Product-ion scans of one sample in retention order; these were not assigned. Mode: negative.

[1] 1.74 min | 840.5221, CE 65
peaks = [(108.9850,3),(137.1293,3),(147.1134,3),(152.0806,4),(152.9926,10),(167.0978,3),(168.0399,90),(169.0441,10),(169.1608,3),(177.1621,3),(205.1907,5),(224.0344,3),(224.0657,24),(231.2092,5),(253.2168,4),(255.2286,100),(256.2316,16),(259.2403,10),(279.2270,6),(281.2434,28),(283.2593,30),(284.2430,5),(303.2277,38),(305.2404,5),(327.2299,5),(329.2426,9),(332.2582,3),(525.9752,3)]

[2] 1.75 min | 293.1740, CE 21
peaks = [(110.9987,12),(136.0829,23),(136.1032,10),(166.9897,10),(167.0977,11),(178.0240,15),(179.0797,11),(183.0090,55),(192.1133,41),(193.0264,10),(193.1563,15),(194.1577,17),(197.1369,16),(198.0267,8),(205.9841,13),(220.1421,70),(221.1170,12),(221.1519,73),(222.1540,24),(223.1694,12),(228.9863,22),(233.1833,11),(234.9830,11),(236.0985,49),(237.0998,11),(249.1788,15),(252.0651,10),(293.1764,100)]

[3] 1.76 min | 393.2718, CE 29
peaks = [(101.0165,20),(120.9935,20),(122.9701,22),(127.8701,17),(130.0948,33),(131.0011,16),(182.9921,18),(187.0152,23),(196.9806,11),(197.9973,27),(247.9907,16),(249.2152,15),(253.0492,12),(264.2344,27),(264.9824,35),(270.9804,12),(283.2285,15),(285.9799,13),(288.0160,11),(293.2005,18),(306.9929,23),(324.9670,15),(335.3167,12),(339.1972,100),(358.2214,18),(369.2487,16),(369.2722,20),(374.9819,38)]

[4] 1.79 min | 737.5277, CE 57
peaks = [(168.0400,100),(169.0436,5),(687.5405,2)]

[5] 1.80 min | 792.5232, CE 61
peaks = [(168.0398,25),(224.0645,5),(255.2283,65),(256.2307,13),(279.2279,100),(280.2316,17),(281.2426,35),(282.2433,3),(283.2609,3)]

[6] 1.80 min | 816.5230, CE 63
peaks = [(151.1415,2),(152.9916,4),(156.9887,2),(168.0400,85),(169.0431,3),(224.0657,13),(255.2287,100),(256.2318,12),(259.2360,4),(279.2275,72),(280.2314,5),(281.2423,8),(283.2599,11),(303.2274,39),(304.2330,10),(305.2422,16),(306.2477,3),(307.2578,4),(325.1680,3),(769.6149,2)]

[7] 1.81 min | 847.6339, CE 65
peaks = [(168.0110,3),(168.0394,100),(169.0439,5),(283.2577,3)]

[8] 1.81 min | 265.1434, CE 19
peaks = [(108.9897,3),(113.0223,4),(128.9941,6),(139.0327,12),(142.0074,6),(151.0374,7),(154.9925,5),(155.9954,6),(159.0721,13),(163.0357,8),(179.0378,6),(180.0549,5),(180.9848,4),(183.1660,5),(197.9926,12),(198.9855,8),(207.0849,9),(208.9833,4),(216.9865,5),(222.0888,7),(225.9879,3),(246.9408,2),(248.0913,10),(249.0494,4),(265.1423,100)]

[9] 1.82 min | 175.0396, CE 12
peaks = [(101.0025,14),(102.9963,4),(109.0117,5),(117.0317,2),(119.0109,10),(120.0131,1),(132.9902,9),(145.0275,9),(151.0214,3),(175.0392,100)]

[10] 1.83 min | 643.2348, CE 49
peaks = [(104.9821,63),(108.9882,96),(109.0368,53),(126.0945,55),(138.0311,61),(177.0895,67),(184.9957,49),(202.0699,63),(216.9863,60),(217.9913,100),(227.1928,70),(228.7701,64),(251.1972,47),(253.2121,52),(273.9938,64),(287.1151,55),(340.0326,88),(348.9778,65),(364.9906,45),(415.9815,45),(419.9893,52),(436.0185,61),(438.9748,42),(440.9743,60),(448.9779,51),(456.9842,49),(578.2070,64),(610.0154,43)]

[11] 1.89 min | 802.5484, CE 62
peaks = [(102.9541,4),(109.0629,2),(111.0788,4),(128.0072,3),(146.0025,3),(152.9923,4),(168.0397,32),(168.9800,4),(169.0400,3),(171.1366,3),(176.8275,3),(194.0583,4),(224.0659,9),(244.0479,3),(253.2112,3),(255.2285,39),(256.2327,5),(279.2281,100),(280.2307,16),(281.2440,37),(282.2499,5),(282.9883,3),(303.2278,22),(304.2296,5),(305.2465,3),(369.0038,3),(377.2386,4),(466.3197,3)]

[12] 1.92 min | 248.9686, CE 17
peaks = [(108.0092,1),(163.0698,1),(171.0957,1),(230.9714,2),(248.9674,100)]

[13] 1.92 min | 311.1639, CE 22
peaks = [(111.0790,3),(111.9986,2),(122.0273,2),(128.9913,1),(136.9210,3),(140.9353,1),(145.0608,2),(148.0833,1),(159.0067,1),(170.0044,4),(171.9895,1),(172.9993,2),(183.0079,40),(183.1801,1),(184.0165,13),(185.0160,3),(197.0239,4),(198.0316,1),(199.0064,1),(225.0556,1),(239.0707,1),(245.0197,2),(247.1907,1),(251.2382,1),(253.1662,1),(268.8404,1),(295.1952,1),(311.1634,100)]

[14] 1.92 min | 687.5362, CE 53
peaks = [(118.9908,3),(125.0952,3),(145.0473,3),(168.0086,3),(168.0397,100),(267.0031,3),(412.9360,3),(434.0063,2),(687.5369,2)]

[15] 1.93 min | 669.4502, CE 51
peaks = [(111.0768,7),(123.0784,5),(125.0934,100),(126.0978,12),(146.9841,9),(169.0820,18),(173.0781,5),(177.0817,4),(183.0990,5),(187.0699,5),(187.0943,57),(188.0771,5),(188.0981,9),(240.0452,7),(243.1181,4),(255.2279,52),(256.2296,19),(261.1310,11),(271.2168,3),(281.0398,4),(283.2582,5),(310.9862,5),(315.9716,4),(394.9835,4),(419.4553,3),(458.9823,5),(502.9688,3),(553.0563,3)]

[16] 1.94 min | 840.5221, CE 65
peaks = [(105.0597,2),(123.1149,3),(135.1141,3),(149.1287,3),(152.9932,6),(168.0396,48),(177.1608,4),(192.9688,3),(224.0355,3),(224.0651,10),(229.1866,3),(242.0731,2),(255.2275,100),(256.2324,11),(259.2354,3),(279.2282,3),(281.2432,16),(282.2464,6),(283.2588,37),(284.2473,5),(301.9276,3),(303.2278,29),(305.2410,7),(324.9892,3),(327.2245,3),(329.2428,5),(420.9814,3),(522.9675,3)]

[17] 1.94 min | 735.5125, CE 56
peaks = [(168.0399,100),(169.0415,2),(687.5350,3)]

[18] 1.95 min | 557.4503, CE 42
peaks = [(101.0537,7),(111.0780,8),(113.0221,16),(125.0929,16),(126.0945,9),(127.0378,15),(143.1065,12),(145.0470,17),(159.0608,7),(159.0971,7),(168.0061,7),(168.0402,8),(169.0846,10),(172.9993,6),(187.0929,19),(188.0970,9),(201.0734,9),(227.1999,15),(282.2454,9),(283.2598,100),(284.2572,13),(340.9842,10),(384.9875,7),(495.4562,20),(496.4513,15),(497.4650,9),(539.4367,21),(541.4512,12)]

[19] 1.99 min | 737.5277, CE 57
peaks = [(168.0397,100),(169.0428,6),(279.2290,2),(687.5385,5)]

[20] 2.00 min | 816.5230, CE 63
peaks = [(124.1593,3),(150.9990,3),(152.9930,8),(168.0397,53),(170.9732,3),(218.9863,3),(224.0661,11),(226.0710,2),(248.9865,2),(255.1901,3),(255.2276,100),(256.2324,15),(257.2357,3),(259.2383,4),(262.9884,2),(263.9994,2),(279.2281,50),(280.2272,4),(281.2434,7),(283.2582,9),(303.2273,36),(304.2326,11),(305.2436,18),(306.2470,5),(312.9738,2),(533.9751,2),(560.9824,2)]

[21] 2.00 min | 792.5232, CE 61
peaks = [(168.0390,25),(169.0419,2),(224.0652,7),(255.2274,52),(256.2320,9),(279.2285,100),(280.2312,18),(281.2419,40),(282.2464,4),(283.2602,2)]

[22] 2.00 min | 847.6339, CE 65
peaks = [(168.0398,100),(169.0435,6),(170.0436,2),(255.2294,3),(283.2574,4),(284.2639,5),(305.2428,6),(306.2446,2),(797.6466,3)]

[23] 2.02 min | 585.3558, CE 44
peaks = [(101.0574,51),(111.0792,61),(112.0811,41),(113.0181,29),(113.0951,25),(125.0957,100),(127.0354,52),(145.0191,26),(145.0480,62),(146.0444,24),(171.1001,58),(173.0775,33),(183.1118,23),(186.9753,32),(187.0941,81),(202.0242,30),(219.0850,59),(227.1927,24),(228.1990,34),(243.1834,23),(255.2267,43),(269.7508,26),(305.0702,24),(308.9909,35),(325.0300,24),(431.2179,25),(493.4498,27),(506.9779,40)]

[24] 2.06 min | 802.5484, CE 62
peaks = [(140.0039,4),(162.9765,6),(168.0392,42),(194.9860,3),(221.1138,5),(224.0645,7),(255.2032,7),(255.2282,69),(256.2313,6),(259.2415,5),(279.2276,100),(280.2315,20),(281.2444,57),(282.2419,6),(283.2636,3),(303.2273,13),(304.9735,4),(305.2424,7),(326.9909,5),(328.9484,3),(349.0036,3),(377.2429,7),(439.9881,3),(448.3102,3),(466.3238,3),(486.9815,4),(527.9736,3),(596.9523,3)]

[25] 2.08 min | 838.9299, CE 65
peaks = [(114.0816,3),(118.9895,4),(123.1137,2),(133.0986,3),(152.9920,3),(167.1091,2),(168.0394,14),(168.9849,3),(175.1462,4),(177.0904,2),(190.9905,4),(204.8472,3),(224.0640,20),(225.0683,3),(229.1847,3),(255.2281,100),(256.2316,19),(259.2355,3),(279.2274,14),(281.2440,12),(283.2406,3),(283.2557,3),(284.2436,4),(303.2278,15),(327.2278,8),(328.2295,5),(329.2441,3),(462.9806,3)]

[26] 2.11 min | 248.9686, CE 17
peaks = [(107.0678,1),(192.0409,2),(248.9679,100)]

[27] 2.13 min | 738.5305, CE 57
peaks = [(168.0397,100),(169.0414,6),(255.2278,4),(279.2275,9),(687.5328,2)]

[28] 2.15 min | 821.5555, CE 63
peaks = [(168.0396,76),(169.0414,5),(224.0632,6),(255.2275,10),(257.2336,3),(279.2275,100),(280.2312,42),(281.2436,46),(282.2473,15),(283.2591,61),(284.2630,22),(285.2634,4),(305.2464,5),(306.2429,6),(307.2591,4),(309.2803,3),(342.9937,3)]

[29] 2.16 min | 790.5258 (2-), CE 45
peaks = [(168.0399,7),(224.0657,4),(255.2283,38),(256.2318,4),(279.2284,100),(280.2314,12),(281.2433,3),(480.3038,3)]

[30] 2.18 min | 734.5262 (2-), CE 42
peaks = [(168.0398,100),(685.5198,16),(686.5225,4),(687.5357,78),(688.5352,4)]

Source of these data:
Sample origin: Homo sapiens
Instrument: Agilent 6550 QTOF
Preparation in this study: Chloroform-methanol (2:1) extraction split into aqueous and organic fractions, reconstituted in methanol-water with reserpine internal standard; HILIC and RPLC on Agilent 6550 Q-TOF, positive and negative ionization.
Sample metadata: material: follicular fluid; method: HILIC negative mode; clinical group: unexplained infertility; sample source: Follicular fluid; fertility status: UI
Title: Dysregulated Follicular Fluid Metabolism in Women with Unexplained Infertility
